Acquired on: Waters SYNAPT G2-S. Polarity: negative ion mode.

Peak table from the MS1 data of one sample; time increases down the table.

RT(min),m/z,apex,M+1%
10.87,281.248,4.0e2,-
10.87,134.895,3.8e2,-
10.87,571.348,3.8e2,-
10.87,101.933,3.7e2,-
10.87,146.924,3.6e2,-
10.87,187.098,2.5e2,-
10.87,977.805,2.2e2,-
10.87,984.642,1.6e2,-
10.91,157.053,4.7e2,-
10.91,297.243,4.5e2,-
10.91,425.163,3.1e2,-
10.91,443.300,2.8e2,-
10.91,975.765,2.7e2,-
10.91,292.986,1.6e2,-
10.92,340.204,4.6e2,-
10.92,248.968,4.5e2,-
10.92,172.063,3.3e2,-
10.92,965.719,2.8e2,-
10.92,777.396,2.4e2,-
10.92,951.785,2.1e2,-
10.94,311.167,4.4e2,-
10.94,705.405,4.4e2,-
10.94,351.221,4.3e2,-
10.94,426.833,2.2e2,-
10.94,841.505,1.9e2,-
10.94,766.585,1.7e2,-
10.97,266.149,4.5e2,-
10.97,927.727,3.2e2,-
10.97,384.935,3.1e2,-
10.97,802.493,2.0e2,-
10.99,106.041,6.0e2,-
10.99,976.755,4.9e2,-
10.99,146.939,2.3e2,-
10.99,121.030,1.7e2,-
11.01,396.890,4.3e2,-
11.01,976.738,3.3e2,-
11.01,349.238,1.6e2,-
11.03,256.846,6.3e2,-
11.03,953.759,4.8e2,-
11.03,100.926,3.0e2,-
11.03,842.537,2.7e2,-
11.03,338.208,2.6e2,-
11.03,917.700,1.3e2,-
11.06,199.851,4.3e2,-
11.06,975.725,3.2e2,-
11.11,746.460,5.9e2,-
11.11,952.733,4.2e2,-
11.11,766.574,3.0e2,-
11.11,341.108,2.8e2,-
11.11,222.840,2.5e2,-
11.11,465.303,2.3e2,-
11.14,863.558,5.6e2,-
11.14,494.823,5.4e2,-
11.14,1011.428,3.6e2,-
11.14,943.441,2.6e2,-
11.18,253.090,5.6e2,-
11.18,820.598,4.4e2,-
11.18,421.228,4.2e2,-
11.18,924.711,4.0e2,-
11.18,959.737,3.4e2,-
11.18,818.520,2.9e2,-
11.18,951.566,2.6e2,-
11.18,957.703,2.5e2,-
11.21,89.024,4.7e2,-
11.21,831.437,3.4e2,-
11.21,260.914,2.8e2,-
11.21,358.847,2.7e2,-
11.21,949.772,2.5e2,-
11.24,883.538,5.6e2,-
11.24,943.732,4.5e2,-
11.24,333.137,3.3e2,-
11.24,913.676,3.1e2,-
11.24,924.697,2.8e2,-
11.24,954.744,2.7e2,-
11.24,818.578,2.5e2,-
11.24,186.080,1.9e2,-
11.27,457.318,6.3e2,-
11.27,968.745,6.0e2,-
11.27,1016.748,4.9e2,-
11.27,963.716,4.6e2,-
11.27,759.472,4.5e2,-
11.27,282.249,4.4e2,-
11.27,292.988,3.2e2,-
11.27,335.225,2.8e2,-
11.27,897.681,2.7e2,-
11.27,692.561,2.6e2,-
11.27,973.723,2.5e2,-
11.27,327.186,2.4e2,-
11.30,118.927,6.1e2,-
11.30,953.771,5.7e2,-
11.30,971.753,4.0e2,-
11.30,217.853,2.3e2,-
11.30,1014.683,2.1e2,-
11.34,801.492,5.0e2,-
11.34,295.232,3.6e2,-
11.34,933.488,2.8e2,-
11.34,410.861,2.3e2,-
11.34,1015.693,2.3e2,-
11.37,818.505,4.4e2,-
11.37,174.863,3.5e2,-
11.37,163.063,3.5e2,-
11.37,225.089,3.1e2,-
11.37,264.934,2.8e2,-
11.37,851.572,2.6e2,-
11.37,884.702,2.6e2,-
11.37,196.026,2.2e2,-
11.40,321.210,6.6e2,-
11.40,989.730,6.0e2,-
11.40,114.934,5.9e2,-
11.40,432.199,5.7e2,-
11.40,805.651,5.0e2,-
11.40,933.704,3.5e2,-
11.40,971.731,2.1e2,-
11.43,941.707,6.6e2,-
11.43,432.195,6.2e2,-
11.43,987.793,5.4e2,-
11.43,836.585,4.6e2,-
11.43,991.733,4.2e2,-
11.43,935.731,3.4e2,-
11.43,807.488,3.2e2,-
11.43,1190.955,2.3e2,-
11.46,206.898,5.5e2,-
11.46,973.737,4.6e2,-
11.46,951.801,4.6e2,-
11.46,881.682,3.9e2,-
11.46,980.771,3.7e2,-
11.46,1015.762,3.2e2,-
11.46,843.551,3.0e2,-
11.46,765.610,2.2e2,-
11.46,842.504,2.2e2,-
11.49,342.874,6.5e2,-
11.49,952.729,6.2e2,-
11.49,846.748,3.4e2,-
11.49,133.052,3.3e2,-
11.49,851.561,2.7e2,-
11.49,967.770,2.3e2,-
11.49,911.494,2.3e2,-
11.49,945.732,2.0e2,-
11.52,991.757,6.0e2,-
11.52,180.976,5.2e2,-
11.52,968.730,5.0e2,-
11.52,349.205,3.5e2,-
11.52,970.737,3.3e2,-
11.52,903.727,3.3e2,-
11.52,842.537,3.1e2,-
11.52,818.558,2.9e2,-
11.52,311.220,2.8e2,-
11.52,187.941,2.5e2,-
11.52,728.456,2.3e2,-
11.52,787.611,1.8e2,-
11.55,923.720,6.4e2,-
11.55,989.721,5.6e2,-
11.55,927.718,4.5e2,-
11.55,1189.962,4.0e2,-
11.55,295.228,3.8e2,-
11.55,442.805,3.3e2,-
11.55,841.510,2.8e2,-
11.55,323.189,2.6e2,-
11.55,292.986,2.6e2,-
11.55,468.894,2.4e2,-
11.55,963.694,2.2e2,-
11.58,745.459,5.6e2,71
11.58,929.743,5.4e2,-
11.58,763.622,4.6e2,-
11.58,1005.673,4.6e2,-
11.58,290.859,4.0e2,-
11.58,485.346,3.6e2,-
11.58,923.736,3.4e2,-
11.58,901.711,3.2e2,-
11.58,400.908,3.2e2,-
11.58,751.503,2.9e2,-
11.58,853.568,2.8e2,-
11.58,393.175,2.5e2,-
11.58,562.809,2.2e2,-
11.61,910.721,5.9e2,-
11.61,613.399,4.5e2,-
11.61,883.701,4.4e2,-
11.61,988.790,4.0e2,-
11.61,931.706,3.8e2,-
11.61,916.701,3.5e2,-
11.61,1007.732,3.3e2,-
11.61,905.724,2.5e2,-
11.61,834.714,1.9e2,-
11.64,944.730,6.3e2,-
11.64,990.730,4.9e2,-
11.64,283.263,4.3e2,-
11.64,802.497,3.3e2,70
11.64,983.723,1.9e2,-
11.67,954.756,5.4e2,-
11.67,968.743,5.4e2,-
11.67,989.744,5.2e2,-
11.67,647.488,5.2e2,-
11.67,157.012,5.0e2,-
11.67,947.710,4.9e2,-
11.67,942.711,4.5e2,-
11.67,403.168,4.2e2,-
11.67,641.428,3.8e2,-
11.67,909.703,3.5e2,-
11.67,134.895,3.2e2,-
11.67,953.787,2.7e2,-
11.67,937.682,2.4e2,-
11.67,1011.693,2.1e2,-
11.67,271.227,1.7e2,-
11.70,766.580,5.0e2,-
11.70,993.758,4.5e2,-
11.70,309.207,4.5e2,-
11.70,238.835,3.6e2,-
11.70,753.546,3.5e2,-
11.70,963.735,3.3e2,-
11.70,947.739,3.0e2,-
11.70,921.683,2.9e2,-
11.74,970.744,5.5e2,-
11.74,761.619,5.1e2,-
11.74,713.583,4.2e2,-
11.74,361.166,4.0e2,-
11.74,957.712,3.9e2,-
11.74,939.693,3.8e2,80
11.74,917.711,3.0e2,-
11.74,907.688,2.6e2,-
11.74,966.743,2.6e2,-
11.74,932.702,2.5e2,-
11.74,181.052,2.3e2,-
11.77,225.089,6.3e2,-
11.77,926.749,5.1e2,-
11.77,65.014,4.4e2,-
11.77,183.067,4.2e2,-
11.77,358.845,4.1e2,-
11.77,132.057,4.0e2,-
11.77,175.062,3.1e2,-
11.77,211.073,3.0e2,-
11.77,212.094,2.7e2,-
11.77,239.106,2.7e2,-
11.77,1018.759,2.7e2,-
11.77,187.074,2.4e2,-
11.80,358.849,4.7e2,-
11.80,1003.757,4.3e2,-
11.80,973.724,3.7e2,-
11.80,1190.961,3.0e2,-
11.83,210.080,4.7e2,-
11.83,942.726,4.5e2,-
11.83,841.621,3.6e2,-
11.83,1032.691,2.9e2,-
11.83,101.934,2.7e2,-
11.83,279.164,2.5e2,-
11.83,206.969,2.3e2,-
11.86,186.078,5.2e2,-
11.86,911.725,5.0e2,-
11.86,990.744,4.0e2,-
11.86,851.563,3.8e2,-
11.86,965.739,3.2e2,-
11.86,995.756,3.1e2,-
11.86,1001.771,3.0e2,-
11.86,801.622,2.8e2,-
11.86,979.705,2.5e2,-
11.86,761.547,2.5e2,-
11.86,416.886,2.2e2,-
11.88,1017.760,6.5e2,-
11.88,885.719,6.0e2,-
11.88,692.561,5.7e2,-
11.88,807.438,4.3e2,-
11.88,959.733,3.8e2,-
11.88,1003.784,3.8e2,-
11.88,859.548,3.2e2,-
11.88,988.667,3.0e2,-
11.88,853.541,2.9e2,-
11.88,947.695,2.7e2,-
11.88,327.180,2.5e2,-
11.88,805.662,2.5e2,-
11.92,801.497,6.3e2,-
11.92,965.720,5.9e2,-
11.92,912.739,5.4e2,-
11.92,763.616,5.2e2,-
11.92,910.735,4.5e2,-
11.92,967.761,4.0e2,-
11.92,992.739,3.4e2,-
11.92,1019.774,2.7e2,-
11.92,939.719,2.7e2,-
11.92,843.635,2.2e2,-
11.94,908.706,5.2e2,-
11.94,187.062,4.0e2,-
11.94,928.745,3.2e2,-
11.94,963.693,2.2e2,-
11.94,839.610,1.8e2,-
11.97,886.720,5.3e2,-
11.97,351.219,4.6e2,-
11.97,745.457,4.6e2,-
11.97,797.598,4.2e2,-
11.97,919.713,4.0e2,-
11.97,842.544,3.8e2,-
11.97,280.237,3.6e2,-
11.97,510.796,3.4e2,-
11.97,283.263,3.3e2,-
11.97,883.667,3.3e2,-
11.97,992.756,3.3e2,-
11.97,928.728,3.2e2,-
11.97,847.634,3.2e2,-
11.97,1007.617,2.9e2,-
11.97,768.721,2.0e2,-
11.97,989.764,2.0e2,-
12.00,311.223,4.9e2,-
12.00,807.638,4.7e2,-
12.00,333.134,4.6e2,-
12.00,747.461,3.5e2,-
12.00,981.770,3.4e2,-
12.00,144.057,2.9e2,-
12.00,837.581,2.7e2,-
12.03,900.708,5.5e2,-
12.03,966.720,4.6e2,-
12.03,400.909,4.6e2,-
12.03,442.808,4.3e2,-
12.03,975.720,4.2e2,-
12.03,691.568,4.1e2,-
12.03,927.746,4.1e2,-
12.03,971.746,3.4e2,-
12.03,857.653,2.9e2,-
12.03,747.546,2.8e2,-
12.03,835.713,2.3e2,-
12.06,627.523,4.9e2,-
12.06,323.188,4.7e2,-
12.06,905.686,3.6e2,-
12.06,971.722,3.2e2,-
12.06,194.924,3.0e2,-
12.06,929.714,2.5e2,-
12.06,918.713,2.3e2,-
12.09,349.200,3.7e2,-
12.09,852.567,3.1e2,-
12.09,933.490,3.0e2,-
12.09,279.166,2.1e2,-
12.12,967.742,5.7e2,-
12.12,991.740,5.5e2,-
12.12,647.537,5.4e2,-
12.12,855.526,4.6e2,-
12.12,944.738,2.7e2,-
12.12,941.766,2.0e2,-
12.17,198.078,5.0e2,-
12.17,181.052,4.3e2,-
12.17,183.068,4.1e2,-
12.17,848.638,4.0e2,-
12.17,184.063,3.8e2,-
12.17,210.077,3.6e2,-
12.17,264.100,2.7e2,-
12.17,225.094,2.5e2,-
12.17,909.695,2.5e2,-
12.17,189.077,2.3e2,-
12.20,186.079,6.1e2,-
12.20,924.723,5.0e2,-
12.20,237.089,3.5e2,-
12.20,1181.950,3.0e2,-
12.20,536.884,2.6e2,-
12.20,961.617,2.5e2,-
12.20,937.743,1.7e2,-
12.23,107.036,5.9e2,-
12.23,250.146,5.3e2,-
12.23,118.040,5.1e2,-
12.23,200.093,4.1e2,-
12.23,821.695,3.1e2,-
12.23,148.051,3.1e2,-
12.23,174.079,3.0e2,-
12.23,169.052,2.7e2,-
12.23,901.721,2.6e2,-
12.25,823.563,5.8e2,-
12.25,989.719,5.3e2,-
12.25,225.089,4.9e2,-
12.25,721.471,4.7e2,-
12.25,252.099,3.8e2,-
12.25,817.570,3.6e2,-
12.25,819.506,3.5e2,-
12.25,160.051,2.9e2,-
12.25,960.734,2.6e2,-
12.25,954.740,2.5e2,-
12.25,955.722,2.3e2,-
12.25,173.047,2.0e2,-
12.28,691.439,5.5e2,-
12.28,295.174,4.4e2,-
12.28,957.712,3.3e2,-
12.28,208.063,2.1e2,-
12.31,132.057,3.4e2,-
12.31,283.267,3.2e2,-
12.31,920.719,2.9e2,-
12.31,312.172,2.4e2,-
12.31,173.084,2.1e2,-
12.34,950.719,6.4e2,-
12.34,159.067,6.1e2,-
12.34,209.080,5.4e2,-
12.34,991.726,5.1e2,-
12.34,881.687,4.1e2,-
12.34,897.682,3.7e2,-
12.34,842.530,3.5e2,76
12.34,980.789,3.4e2,-
12.34,963.687,3.2e2,-
12.34,989.784,2.5e2,-
12.34,940.699,2.5e2,-
12.37,172.065,6.4e2,-
12.37,969.763,5.2e2,-
12.37,999.753,3.8e2,-
12.37,1031.684,3.7e2,-
12.37,915.699,3.0e2,-
12.37,1005.784,2.4e2,-
12.37,941.789,1.9e2,-
12.40,924.706,5.9e2,-
